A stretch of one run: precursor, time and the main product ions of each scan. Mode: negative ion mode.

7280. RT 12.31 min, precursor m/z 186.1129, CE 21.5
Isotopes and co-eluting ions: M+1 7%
very strong, > 50 %: [125.0959; 186.1127]
medium, 5–20 %: [70.8969; 142.8971; 158.8922]
weak, ≤ 5 %: [70.8903; 84.8798; 127.8880; 139.8884; 142.0951]

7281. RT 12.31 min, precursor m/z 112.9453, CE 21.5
very strong, > 50 %: [68.9943]

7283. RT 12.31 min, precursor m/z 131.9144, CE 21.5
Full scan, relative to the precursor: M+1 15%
very strong, > 50 %: [115.9193]
medium, 5–20 %: [99.9243; 100.9324]

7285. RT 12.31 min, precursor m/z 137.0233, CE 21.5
very strong, > 50 %: [93.0331; 137.0230]
medium, 5–20 %: [64.9329; 103.1117]

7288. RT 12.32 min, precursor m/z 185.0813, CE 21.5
very strong, > 50 %: [140.8991; 141.0908; 156.8939; 185.0809]
medium, 5–20 %: [97.0647; 123.0805; 125.0959; 141.0542]

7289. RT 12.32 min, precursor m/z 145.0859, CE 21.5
very strong, > 50 %: [100.9322; 115.9194]
medium, 5–20 %: [101.9321; 116.9194]
weak, ≤ 5 %: [83.0486; 99.9245; 101.0591; 116.9273]

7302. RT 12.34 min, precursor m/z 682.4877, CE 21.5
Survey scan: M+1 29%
very strong, > 50 %: [112.9843]
medium, 5–20 %: [68.9942]
weak, ≤ 5 %: [532.4710]

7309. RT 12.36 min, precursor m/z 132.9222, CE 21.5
very strong, > 50 %: [115.9194]
medium, 5–20 %: [100.9322; 132.9222]
weak, ≤ 5 %: [116.9196]

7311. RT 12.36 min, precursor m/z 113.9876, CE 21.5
very strong, > 50 %: [68.9943; 69.9976]
strong, 20–50 %: [97.9299]
medium, 5–20 %: [113.9876]

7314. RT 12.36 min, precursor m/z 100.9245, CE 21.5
very strong, > 50 %: [100.9321]
strong, 20–50 %: [99.9244; 100.9246]
weak, ≤ 5 %: [100.8992]

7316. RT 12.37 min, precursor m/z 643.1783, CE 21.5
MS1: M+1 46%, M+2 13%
very strong, > 50 %: [158.9745]
strong, 20–50 %: [115.9193; 451.3808]
medium, 5–20 %: [100.9319; 152.9941; 209.0817; 227.2026; 363.1949]
weak, ≤ 5 %: [127.0162; 279.2325]

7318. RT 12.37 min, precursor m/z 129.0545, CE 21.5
very strong, > 50 %: [68.9625]
strong, 20–50 %: [68.9583]
medium, 5–20 %: [85.0279; 99.9243; 101.0233; 129.0545]

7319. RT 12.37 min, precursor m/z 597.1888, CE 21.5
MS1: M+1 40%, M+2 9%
very strong, > 50 %: [158.9746]
strong, 20–50 %: [115.9194]
medium, 5–20 %: [70.9514; 100.9321; 112.9841]
weak, ≤ 5 %: [331.8851]

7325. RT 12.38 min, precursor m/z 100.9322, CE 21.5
very strong, > 50 %: [100.9321]
strong, 20–50 %: [99.9243; 100.9246]
weak, ≤ 5 %: [100.8980; 100.9034; 100.9633]

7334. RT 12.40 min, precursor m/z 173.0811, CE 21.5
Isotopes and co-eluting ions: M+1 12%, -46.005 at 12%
very strong, > 50 %: [111.0802; 173.0811]
strong, 20–50 %: [116.9272]
medium, 5–20 %: [59.0122; 99.9244; 115.9194; 129.8782]
weak, ≤ 5 %: [100.9321; 129.0911; 129.9351]

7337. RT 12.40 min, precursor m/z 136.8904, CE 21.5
very strong, > 50 %: [136.8905]
strong, 20–50 %: [69.8967; 93.0332]
medium, 5–20 %: [69.8925]
weak, ≤ 5 %: [93.0442]

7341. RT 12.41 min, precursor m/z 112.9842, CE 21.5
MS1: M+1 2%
very strong, > 50 %: [68.9942]
medium, 5–20 %: [112.9842]

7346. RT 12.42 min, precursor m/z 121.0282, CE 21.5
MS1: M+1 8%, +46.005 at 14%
very strong, > 50 %: [121.0282]
medium, 5–20 %: [94.0283]
weak, ≤ 5 %: [87.9215]

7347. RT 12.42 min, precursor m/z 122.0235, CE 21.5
very strong, > 50 %: [122.0235]
strong, 20–50 %: [94.0284]
medium, 5–20 %: [90.0549]

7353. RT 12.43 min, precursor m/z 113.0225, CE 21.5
very strong, > 50 %: [68.9942]

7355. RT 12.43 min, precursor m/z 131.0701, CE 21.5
very strong, > 50 %: [87.0436; 99.9247; 113.9249; 131.0700]
strong, 20–50 %: [85.0644]
medium, 5–20 %: [121.9533]

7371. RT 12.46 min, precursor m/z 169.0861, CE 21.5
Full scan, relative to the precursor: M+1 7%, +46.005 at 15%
very strong, > 50 %: [125.0959]
strong, 20–50 %: [169.0861]
medium, 5–20 %: [71.0486; 125.0596]
weak, ≤ 5 %: [97.0645]

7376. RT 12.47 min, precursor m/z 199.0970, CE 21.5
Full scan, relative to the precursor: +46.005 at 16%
very strong, > 50 %: [155.1070; 199.0974]
strong, 20–50 %: [156.8936; 166.8900]

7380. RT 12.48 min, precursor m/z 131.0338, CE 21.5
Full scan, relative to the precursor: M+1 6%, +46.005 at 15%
very strong, > 50 %: [87.0436; 113.9249]
strong, 20–50 %: [85.0644; 131.0337]

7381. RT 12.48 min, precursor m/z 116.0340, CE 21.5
very strong, > 50 %: [99.9243]
medium, 5–20 %: [73.0280]
weak, ≤ 5 %: [72.0439; 100.9245]

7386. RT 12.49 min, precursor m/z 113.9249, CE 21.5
very strong, > 50 %: [68.9942; 69.9976; 113.9249]
medium, 5–20 %: [97.9296]
weak, ≤ 5 %: [100.8857]

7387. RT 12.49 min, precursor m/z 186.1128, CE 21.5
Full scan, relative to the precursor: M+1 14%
very strong, > 50 %: [125.0959; 186.1127]
strong, 20–50 %: [70.0330]
medium, 5–20 %: [70.0288; 142.8968; 158.8918]
weak, ≤ 5 %: [54.9556]

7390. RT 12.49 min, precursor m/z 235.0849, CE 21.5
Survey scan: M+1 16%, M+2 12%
very strong, > 50 %: [90.9321; 141.9193; 145.0156]

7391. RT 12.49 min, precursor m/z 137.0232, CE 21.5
very strong, > 50 %: [93.0329; 137.0234]

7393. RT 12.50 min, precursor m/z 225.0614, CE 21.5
very strong, > 50 %: [164.8947; 192.8899]
strong, 20–50 %: [163.8867; 179.0556]
medium, 5–20 %: [179.8290]

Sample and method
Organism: Solanum lycopersicum
Mass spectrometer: Thermo Q Exactive Plus Orbitrap
Study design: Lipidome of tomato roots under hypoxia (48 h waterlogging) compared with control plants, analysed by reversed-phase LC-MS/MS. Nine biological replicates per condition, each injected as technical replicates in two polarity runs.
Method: C30 reversed phase, negative mode
Extract: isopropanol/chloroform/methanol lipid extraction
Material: roots
Treatment: control (no waterlogging)
Strain: Moneymaker
Title: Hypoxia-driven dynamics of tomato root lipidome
